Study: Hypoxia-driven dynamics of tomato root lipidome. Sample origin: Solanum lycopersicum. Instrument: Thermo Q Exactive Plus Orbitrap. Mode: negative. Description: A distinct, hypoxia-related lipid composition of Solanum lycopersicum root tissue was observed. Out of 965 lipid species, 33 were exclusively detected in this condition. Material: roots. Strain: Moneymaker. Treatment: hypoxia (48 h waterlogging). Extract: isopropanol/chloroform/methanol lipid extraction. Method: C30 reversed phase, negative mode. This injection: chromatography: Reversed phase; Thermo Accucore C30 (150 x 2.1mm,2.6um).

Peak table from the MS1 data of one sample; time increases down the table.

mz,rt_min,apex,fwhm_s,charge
158.968,16.02,1.0e5,19,-
160.935,16.02,9.9e4,18,-
256.906,16.02,9.4e4,11,-
157.900,16.02,9.2e4,13,-
146.938,16.02,9.0e4,13,-
112.998,16.02,8.5e4,27,-
198.864,16.02,8.3e4,10,-
330.857,16.02,8.1e4,11,-
160.990,16.02,7.6e4,19,-
119.923,16.02,7.4e4,18,-
214.909,16.02,7.1e4,10,-
334.824,16.02,5.1e4,16,-
226.978,16.04,4.1e5,19,-
160.917,16.04,1.7e5,19,-
303.899,16.04,1.4e5,18,1
218.878,16.04,1.3e5,36,-
101.923,16.04,9.6e4,34,-
210.916,16.04,9.5e4,18,-
201.859,16.04,8.7e4,11,-
206.883,16.04,8.4e4,32,-
158.892,16.04,8.3e4,6,-
158.909,16.04,6.9e4,23,-
828.577,16.04,6.8e4,11,1
176.912,16.04,6.6e4,15,-
186.887,16.04,6.5e4,77,-
115.941,16.04,6.1e4,24,-
274.896,16.04,5.8e4,13,-
199.850,16.07,1.7e5,15,-
221.878,16.07,1.6e5,23,-
160.892,16.07,1.6e5,27,-
156.894,16.07,1.4e5,29,-
115.915,16.07,9.2e4,19,-
336.856,16.07,9.0e4,16,-
878.629,16.07,8.1e4,11,1
204.882,16.07,7.3e4,16,-
200.884,16.07,6.4e4,18,-
334.855,16.07,6.4e4,19,-
190.921,16.07,5.9e4,34,-
260.899,16.07,5.7e4,8,-
331.829,16.07,5.5e4,16,-
770.572,16.07,5.5e4,26,-
159.978,16.10,4.2e5,32,-
115.924,16.10,1.1e5,31,-
115.916,16.10,7.7e4,8,-
189.888,16.10,7.0e4,24,-
144.959,16.10,6.1e4,18,-
116.932,16.10,5.8e4,14,-
159.982,16.10,5.6e4,27,-
335.856,16.10,5.3e4,15,-
314.861,16.10,5.0e4,18,-
159.893,16.12,1.3e5,34,-
332.827,16.12,1.2e5,26,-
164.895,16.12,7.7e4,39,-
342.855,16.15,3.3e5,50,-
792.577,16.15,3.2e5,10,1
643.179,16.15,1.3e5,31,1
677.584,16.15,7.8e4,11,-
583.474,16.18,1.6e5,23,1
112.981,16.18,1.5e5,6,-
754.540,16.18,1.4e5,13,1
551.199,16.20,2.1e5,60,-
127.039,16.20,9.9e4,80,-
951.626,16.20,7.3e4,12,1
223.028,16.26,6.5e4,11,-
239.060,16.28,1.6e5,14,-
165.040,16.28,1.3e5,13,-
313.079,16.28,6.4e4,14,-
814.559,16.31,2.0e5,13,1
856.608,16.32,2.6e5,16,1
113.024,16.32,1.6e5,12,-
112.946,16.32,1.4e5,7,-
113.988,16.33,5.3e5,5,-
584.526,16.33,2.3e5,10,1
652.514,16.33,1.6e5,10,1
581.527,16.33,7.6e4,11,1
870.624,16.33,5.1e4,16,1
989.642,16.35,4.4e5,10,1
813.575,16.35,1.7e5,10,-
863.566,16.42,1.6e5,11,1
598.191,16.47,1.1e5,17,1
977.642,16.50,1.1e5,13,1
112.998,16.50,9.4e4,28,-
134.893,16.53,4.5e5,8,-
248.960,16.53,1.8e5,16,-
343.852,16.53,1.4e5,18,-
144.066,16.53,1.3e5,204,-
705.513,16.53,8.4e4,10,1
331.829,16.53,8.0e4,21,-
839.590,16.53,7.4e4,10,1
661.506,16.53,6.1e4,10,-
113.925,16.55,5.3e5,11,-
342.855,16.55,4.7e5,21,-
341.857,16.55,3.3e5,21,-
340.860,16.55,1.4e5,19,-
115.915,16.55,8.1e4,15,-
779.605,16.55,6.6e4,21,-
294.180,16.55,6.3e4,30,-
146.922,16.58,3.4e5,44,-
158.969,16.58,7.0e4,27,-
314.861,16.58,6.3e4,18,-
